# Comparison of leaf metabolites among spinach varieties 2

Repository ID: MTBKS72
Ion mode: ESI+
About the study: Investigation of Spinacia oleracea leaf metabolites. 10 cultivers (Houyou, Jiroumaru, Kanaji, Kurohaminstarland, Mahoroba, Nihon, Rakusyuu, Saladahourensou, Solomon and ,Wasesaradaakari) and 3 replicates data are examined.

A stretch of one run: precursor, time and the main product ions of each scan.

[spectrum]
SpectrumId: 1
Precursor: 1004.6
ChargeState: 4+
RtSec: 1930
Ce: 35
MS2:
m/z: 1170.1, abundance: 100
m/z: 957.5, abundance: 85
m/z: 907.2, abundance: 75
m/z: 871.8, abundance: 63
m/z: 1100.7, abundance: 61
m/z: 1141.8, abundance: 57
m/z: 1049.9, abundance: 51
m/z: 837.5, abundance: 49
m/z: 1136.2, abundance: 46
m/z: 958.3, abundance: 45
m/z: 1170.8, abundance: 45
m/z: 1063.8, abundance: 45
m/z: 1050.5, abundance: 40
m/z: 984.7, abundance: 36
m/z: 1241.8, abundance: 31
m/z: 865.8, abundance: 30
m/z: 1206.2, abundance: 25
m/z: 944.0, abundance: 23
m/z: 1240.9, abundance: 21
m/z: 765.4, abundance: 20
m/z: 1113.2, abundance: 19
m/z: 828.6, abundance: 18

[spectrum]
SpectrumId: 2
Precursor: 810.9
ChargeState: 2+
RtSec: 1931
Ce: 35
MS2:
m/z: 736.3, abundance: 100
m/z: 737.0, abundance: 92
m/z: 680.1, abundance: 88
m/z: 788.1, abundance: 42
m/z: 722.7, abundance: 29
m/z: 1164.5, abundance: 28
m/z: 666.1, abundance: 26
m/z: 1165.6, abundance: 15
m/z: 1221.6, abundance: 15
m/z: 1065.4, abundance: 13
m/z: 793.5, abundance: 10
m/z: 994.5, abundance: 10
m/z: 1222.6, abundance: 9
m/z: 1066.5, abundance: 8
m/z: 681.0, abundance: 8
m/z: 802.0, abundance: 6
m/z: 792.8, abundance: 6
m/z: 727.7, abundance: 4
m/z: 439.4, abundance: 4
m/z: 780.6, abundance: 4
m/z: 995.6, abundance: 4
m/z: 308.3, abundance: 4

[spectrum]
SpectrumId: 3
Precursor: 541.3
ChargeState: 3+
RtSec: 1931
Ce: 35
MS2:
m/z: 736.8, abundance: 100
m/z: 491.5, abundance: 11
m/z: 737.5, abundance: 7
m/z: 510.0, abundance: 6
m/z: 525.9, abundance: 5

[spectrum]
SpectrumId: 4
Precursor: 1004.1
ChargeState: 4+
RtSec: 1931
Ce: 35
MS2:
m/z: 1100.3, abundance: 100
m/z: 1049.9, abundance: 97
m/z: 1170.2, abundance: 88
m/z: 957.5, abundance: 79
m/z: 943.9, abundance: 67
m/z: 1141.6, abundance: 57
m/z: 1135.9, abundance: 56
m/z: 866.1, abundance: 56
m/z: 1063.7, abundance: 53
m/z: 1241.2, abundance: 53
m/z: 984.6, abundance: 49
m/z: 907.2, abundance: 41
m/z: 1270.4, abundance: 39
m/z: 1161.7, abundance: 30
m/z: 1101.3, abundance: 24
m/z: 814.9, abundance: 21
m/z: 975.8, abundance: 21
m/z: 828.6, abundance: 19
m/z: 1041.0, abundance: 19
m/z: 1126.9, abundance: 18
m/z: 1260.6, abundance: 17
m/z: 837.4, abundance: 17

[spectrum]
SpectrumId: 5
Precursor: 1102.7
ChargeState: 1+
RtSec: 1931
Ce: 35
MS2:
m/z: 665.3, abundance: 100
m/z: 666.4, abundance: 81
m/z: 1084.7, abundance: 28
m/z: 647.4, abundance: 27
m/z: 485.4, abundance: 23
m/z: 486.3, abundance: 23
m/z: 1083.8, abundance: 21
m/z: 648.4, abundance: 21
m/z: 892.3, abundance: 17
m/z: 1044.6, abundance: 16
m/z: 1043.7, abundance: 13
m/z: 339.3, abundance: 10
m/z: 607.3, abundance: 9
m/z: 608.3, abundance: 6
m/z: 504.3, abundance: 6
m/z: 891.3, abundance: 6
m/z: 971.5, abundance: 5
m/z: 505.3, abundance: 5
m/z: 893.5, abundance: 4
m/z: 745.5, abundance: 4
m/z: 1073.6, abundance: 4
m/z: 970.6, abundance: 4

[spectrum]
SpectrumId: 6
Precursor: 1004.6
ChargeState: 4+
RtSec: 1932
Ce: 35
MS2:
m/z: 957.8, abundance: 100
m/z: 1141.9, abundance: 67
m/z: 1050.2, abundance: 64
m/z: 907.2, abundance: 50
m/z: 1100.7, abundance: 47
m/z: 1136.2, abundance: 47
m/z: 837.5, abundance: 45
m/z: 1170.1, abundance: 40
m/z: 1063.7, abundance: 37
m/z: 871.4, abundance: 36
m/z: 1170.8, abundance: 33
m/z: 984.6, abundance: 26
m/z: 1241.2, abundance: 24
m/z: 943.9, abundance: 22
m/z: 1242.0, abundance: 20
m/z: 872.2, abundance: 18
m/z: 865.8, abundance: 17
m/z: 765.6, abundance: 15
m/z: 894.6, abundance: 14
m/z: 1113.2, abundance: 12
m/z: 885.4, abundance: 12
m/z: 1205.6, abundance: 12

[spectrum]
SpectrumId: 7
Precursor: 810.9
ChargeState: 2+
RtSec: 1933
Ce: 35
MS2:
m/z: 736.6, abundance: 100
m/z: 680.1, abundance: 59
m/z: 1164.6, abundance: 17
m/z: 788.5, abundance: 12
m/z: 793.3, abundance: 11
m/z: 666.0, abundance: 11
m/z: 737.4, abundance: 10
m/z: 1165.5, abundance: 8
m/z: 722.4, abundance: 8
m/z: 723.2, abundance: 8
m/z: 787.9, abundance: 8
m/z: 680.9, abundance: 6
m/z: 1221.6, abundance: 6
m/z: 1065.5, abundance: 6
m/z: 994.4, abundance: 5
m/z: 801.7, abundance: 5
m/z: 1222.6, abundance: 5

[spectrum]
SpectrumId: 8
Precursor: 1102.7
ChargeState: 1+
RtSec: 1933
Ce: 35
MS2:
m/z: 665.3, abundance: 100
m/z: 666.3, abundance: 74
m/z: 1084.7, abundance: 37
m/z: 647.3, abundance: 31
m/z: 1044.5, abundance: 21
m/z: 485.3, abundance: 21
m/z: 648.3, abundance: 20
m/z: 486.3, abundance: 19
m/z: 1083.6, abundance: 15
m/z: 892.4, abundance: 13
m/z: 607.3, abundance: 13
m/z: 1043.6, abundance: 11
m/z: 504.3, abundance: 10
m/z: 893.4, abundance: 7
m/z: 891.4, abundance: 6
m/z: 608.3, abundance: 6
m/z: 1073.7, abundance: 6
m/z: 970.6, abundance: 5
m/z: 971.4, abundance: 5
m/z: 339.1, abundance: 5
m/z: 598.3, abundance: 5
m/z: 487.3, abundance: 4

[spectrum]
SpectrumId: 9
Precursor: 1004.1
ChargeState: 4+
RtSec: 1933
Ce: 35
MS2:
m/z: 1100.6, abundance: 100
m/z: 957.5, abundance: 89
m/z: 907.0, abundance: 81
m/z: 1141.6, abundance: 78
m/z: 1170.1, abundance: 75
m/z: 1049.9, abundance: 70
m/z: 865.9, abundance: 52
m/z: 1242.0, abundance: 51
m/z: 944.0, abundance: 51
m/z: 1136.0, abundance: 45
m/z: 1183.6, abundance: 41
m/z: 837.3, abundance: 38
m/z: 871.7, abundance: 35
m/z: 815.0, abundance: 34
m/z: 1241.1, abundance: 33
m/z: 1192.6, abundance: 26
m/z: 984.4, abundance: 24
m/z: 1387.9, abundance: 22
m/z: 958.3, abundance: 21
m/z: 921.6, abundance: 20
m/z: 1040.9, abundance: 19
m/z: 1063.6, abundance: 17

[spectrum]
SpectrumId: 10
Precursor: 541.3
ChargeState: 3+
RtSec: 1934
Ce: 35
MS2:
m/z: 736.9, abundance: 100
m/z: 491.6, abundance: 14
m/z: 509.9, abundance: 10
m/z: 525.8, abundance: 5

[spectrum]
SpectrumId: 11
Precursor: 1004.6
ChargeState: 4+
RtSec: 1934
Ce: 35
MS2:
m/z: 957.7, abundance: 100
m/z: 1050.2, abundance: 57
m/z: 907.2, abundance: 52
m/z: 871.6, abundance: 52
m/z: 1170.3, abundance: 48
m/z: 1136.2, abundance: 45
m/z: 1100.7, abundance: 43
m/z: 1141.8, abundance: 38
m/z: 837.6, abundance: 28
m/z: 1063.8, abundance: 23
m/z: 1241.3, abundance: 23
m/z: 944.0, abundance: 23
m/z: 1127.2, abundance: 22
m/z: 1242.2, abundance: 21
m/z: 765.5, abundance: 17
m/z: 984.4, abundance: 13
m/z: 1205.6, abundance: 12
m/z: 1041.2, abundance: 12
m/z: 801.9, abundance: 11
m/z: 985.1, abundance: 10
m/z: 1206.4, abundance: 10
m/z: 866.0, abundance: 9

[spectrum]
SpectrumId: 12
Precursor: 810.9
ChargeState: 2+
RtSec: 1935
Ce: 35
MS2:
m/z: 736.6, abundance: 100
m/z: 680.1, abundance: 52
m/z: 788.1, abundance: 20
m/z: 1164.6, abundance: 17
m/z: 737.4, abundance: 10
m/z: 1165.6, abundance: 9
m/z: 793.5, abundance: 7
m/z: 1065.5, abundance: 7
m/z: 722.4, abundance: 7
m/z: 666.6, abundance: 7
m/z: 1221.6, abundance: 6
m/z: 723.1, abundance: 6
m/z: 665.9, abundance: 6
m/z: 681.0, abundance: 4
